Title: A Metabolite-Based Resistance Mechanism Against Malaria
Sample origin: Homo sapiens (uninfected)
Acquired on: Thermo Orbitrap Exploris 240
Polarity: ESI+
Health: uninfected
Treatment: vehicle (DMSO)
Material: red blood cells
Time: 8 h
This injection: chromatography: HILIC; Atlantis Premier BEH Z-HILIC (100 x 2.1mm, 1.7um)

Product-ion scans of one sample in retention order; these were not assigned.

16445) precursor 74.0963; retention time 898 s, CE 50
- (46.0650 11)
- (74.0964 100)

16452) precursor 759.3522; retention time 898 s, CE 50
- (759.4086 96)
- (2180.4011 100)

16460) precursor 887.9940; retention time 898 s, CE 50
- (110.0715 100)
- (120.0812 25)
- (140.0754 31)
- (299.3720 30)

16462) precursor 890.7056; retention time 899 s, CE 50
- (412.2202 23)
- (441.1935 24)
- (466.2773 28)
- (467.1878 22)
- (538.2268 25)
- (553.3079 55)
- (577.3331 24)
- (636.8488 22)
- (637.3265 31)
- (654.3596 90)
- (655.3560 27)
- (656.3687 40)
- (693.3848 28)
- (749.4474 39)
- (750.4407 23)
- (759.9203 22)
- (767.4419 100)
- (768.4490 33)
- (808.4395 23)
- (813.4153 32)
- (820.4886 30)
- (839.4296 22)
- (866.5071 43)

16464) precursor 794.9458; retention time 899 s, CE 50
- (189.1403 100)
- (196.2347 83)
- (240.7992 94)

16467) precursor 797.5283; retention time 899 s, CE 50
- (428.2448 21)
- (449.2492 20)
- (467.1904 27)
- (474.2319 24)
- (477.2617 20)
- (484.2918 24)
- (497.2142 24)
- (524.2439 27)
- (536.2830 24)
- (553.3116 45)
- (554.2896 19)
- (566.2996 21)
- (637.3289 28)
- (638.3228 24)
- (654.3569 100)
- (655.3591 50)
- (690.0580 20)
- (696.3625 22)
- (708.3602 20)
- (767.4407 71)
- (768.4572 30)
- (772.4172 31)
- (775.4339 32)

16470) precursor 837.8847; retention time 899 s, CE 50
- (215.6443 79)
- (228.4359 90)
- (269.8520 84)
- (419.5981 100)
- (468.7144 89)

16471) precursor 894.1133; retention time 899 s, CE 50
- (427.1890 76)
- (654.3615 80)
- (767.4351 98)
- (867.9912 100)

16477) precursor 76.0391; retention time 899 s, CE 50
- (56.9791 90)
- (76.0395 100)

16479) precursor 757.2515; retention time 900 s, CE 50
- (466.2706 38)
- (524.2436 37)
- (654.3627 100)
- (708.3337 45)
- (754.9602 42)

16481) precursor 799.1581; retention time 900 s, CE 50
- (654.3569 100)
- (767.4526 80)

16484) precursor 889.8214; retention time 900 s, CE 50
- (523.3995 73)
- (728.8997 100)
- (885.0194 93)

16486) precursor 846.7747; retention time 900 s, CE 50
- (767.4408 100)

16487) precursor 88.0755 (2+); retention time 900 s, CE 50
- (43.0179 25)
- (43.0543 13)
- (70.0653 66)
- (71.0491 12)
- (74.0374 10)
- (88.0757 100)
- (96.8699 9)

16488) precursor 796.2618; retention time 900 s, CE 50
- (755.3414 100)

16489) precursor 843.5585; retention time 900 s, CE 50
- (654.3583 92)
- (767.4421 100)
- (829.4415 92)

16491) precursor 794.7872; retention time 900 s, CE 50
- (110.0714 89)
- (120.0810 66)
- (142.7724 71)
- (144.2506 64)
- (183.4048 63)
- (210.8956 62)
- (228.4306 100)

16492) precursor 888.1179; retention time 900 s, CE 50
- (110.0712 100)
- (113.0361 23)
- (120.0808 34)
- (139.8873 24)

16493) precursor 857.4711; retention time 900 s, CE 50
- (473.6024 91)
- (616.1823 100)
- (755.1880 89)
- (839.0876 96)

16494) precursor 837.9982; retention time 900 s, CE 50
- (110.0710 100)
- (129.1016 58)
- (138.0479 51)
- (140.9478 51)
- (336.1556 61)
- (410.6976 52)

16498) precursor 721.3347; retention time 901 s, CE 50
- (654.3583 100)
- (703.6580 94)

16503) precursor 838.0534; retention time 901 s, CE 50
- (110.0714 100)
- (171.2146 50)
- (381.9298 46)
- (525.7427 51)

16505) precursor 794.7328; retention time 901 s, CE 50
- (84.0808 87)
- (110.0721 100)
- (201.7604 78)
- (521.2620 80)

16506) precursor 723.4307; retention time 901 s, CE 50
- (84.0808 52)
- (86.0965 57)
- (110.0711 100)
- (120.0809 42)
- (129.1027 41)

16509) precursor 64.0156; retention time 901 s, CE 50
- (52.3388 100)
- (57.3614 99)
- (59.4146 96)

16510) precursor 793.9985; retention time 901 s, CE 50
- (103.0260 98)
- (184.0807 98)
- (338.7435 97)
- (348.9269 90)
- (719.6310 100)

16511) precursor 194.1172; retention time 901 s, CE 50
- (58.0652 27)
- (82.0737 13)
- (135.0441 100)
- (157.0369 15)
- (194.1181 51)

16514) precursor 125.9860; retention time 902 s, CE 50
- (55.9556 45)
- (84.9593 59)
- (108.0444 100)

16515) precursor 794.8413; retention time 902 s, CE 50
- (110.0717 100)
- (169.8588 50)
- (187.0783 49)
- (486.6572 51)
- (502.0979 60)

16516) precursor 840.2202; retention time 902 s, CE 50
- (412.8644 83)
- (462.3112 84)
- (465.5035 73)
- (485.8557 93)
- (494.0537 78)
- (497.4868 79)
- (509.1860 80)
- (551.1205 81)
- (565.1519 77)
- (598.0827 87)
- (614.0282 84)
- (650.9083 85)
- (661.0222 84)
- (701.7288 75)
- (767.4368 100)
- (808.4328 95)

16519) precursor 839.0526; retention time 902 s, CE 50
- (110.0708 100)
- (120.0810 44)
- (129.1025 24)
- (585.1753 19)

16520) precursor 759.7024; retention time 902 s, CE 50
- (515.3862 100)
- (703.7483 93)

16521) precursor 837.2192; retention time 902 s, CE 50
- (110.0716 100)
- (129.1017 41)
- (137.8485 31)
- (225.9200 31)
- (557.0957 38)

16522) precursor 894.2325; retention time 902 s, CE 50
- (408.2687 55)
- (430.3650 56)
- (513.3282 64)
- (562.9736 58)
- (637.3068 68)
- (661.8195 57)
- (663.9405 72)
- (676.8525 55)
- (850.4887 64)
- (859.2874 65)
- (888.4606 100)

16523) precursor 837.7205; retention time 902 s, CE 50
- (93.0443 35)
- (110.0712 100)
- (316.0226 34)
- (500.9060 32)
- (531.8044 36)
- (553.6473 30)
- (704.1000 36)

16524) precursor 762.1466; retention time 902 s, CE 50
- (84.0808 54)
- (86.0964 47)
- (110.0714 100)
- (126.0436 26)
- (129.1024 37)
- (230.2699 26)
- (634.9538 27)

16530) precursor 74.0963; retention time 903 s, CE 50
- (46.0651 11)
- (74.0964 100)

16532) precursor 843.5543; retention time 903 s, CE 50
- (467.1894 91)
- (654.3663 100)
- (693.3749 78)
- (820.4600 85)
- (833.4307 82)

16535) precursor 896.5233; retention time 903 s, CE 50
- (658.9439 100)

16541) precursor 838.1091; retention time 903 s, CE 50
- (110.0715 100)
- (129.1032 43)
- (230.9188 44)
- (322.3275 45)
- (681.2493 58)
